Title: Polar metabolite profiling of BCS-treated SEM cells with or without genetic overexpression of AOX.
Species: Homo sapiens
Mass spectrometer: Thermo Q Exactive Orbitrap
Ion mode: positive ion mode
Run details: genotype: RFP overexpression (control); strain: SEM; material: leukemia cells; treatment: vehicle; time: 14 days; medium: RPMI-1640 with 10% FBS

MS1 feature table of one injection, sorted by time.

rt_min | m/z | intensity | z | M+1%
18.23 | 414.848 | 1.0e5 | - | -
18.23 | 418.870 | 8.9e4 | - | -
18.23 | 393.289 | 8.2e4 | - | -
18.23 | 82.026 | 6.0e4 | - | -
18.25 | 144.138 | 7.6e4 | - | -
18.28 | 202.921 | 1.9e5 | - | -
18.28 | 192.138 | 1.1e5 | - | -
18.28 | 172.152 | 9.7e4 | - | -
18.28 | 136.062 | 8.8e4 | - | -
18.28 | 330.007 | 7.9e4 | - | -
18.28 | 111.055 | 7.8e4 | - | -
18.28 | 223.063 | 5.9e4 | - | -
18.28 | 125.096 | 5.9e4 | - | -
18.30 | 308.885 | 1.2e5 | - | -
18.30 | 153.091 | 1.0e5 | - | -
18.30 | 378.877 | 9.6e4 | - | -
18.30 | 80.049 | 7.2e4 | - | -
18.30 | 363.170 | 7.0e4 | - | -
18.30 | 162.929 | 7.0e4 | - | -
18.30 | 157.133 | 6.5e4 | - | -
18.32 | 186.944 | 8.6e4 | - | -
18.32 | 421.334 | 7.8e4 | - | -
18.32 | 378.903 | 6.8e4 | - | -
18.35 | 371.314 | 8.5e4 | - | -
18.35 | 296.130 | 5.4e4 | - | -
18.35 | 150.127 | 4.8e4 | - | -
18.35 | 125.107 | 4.8e4 | - | -
18.35 | 537.166 | 4.5e4 | - | -
18.37 | 128.949 | 4.0e5 | - | -
18.37 | 180.964 | 2.7e5 | - | -
18.37 | 140.971 | 2.4e5 | - | -
18.37 | 670.800 | 9.4e4 | - | -
18.37 | 151.112 | 6.1e4 | - | -
18.37 | 758.212 | 5.6e4 | 2 | 99
18.37 | 91.054 | 4.6e4 | - | -
18.37 | 116.107 | 4.6e4 | - | -
18.37 | 277.200 | 4.4e4 | - | -
18.37 | 421.320 | 4.2e4 | - | -
18.37 | 613.773 | 4.1e4 | - | -
18.37 | 87.091 | 4.0e4 | - | -
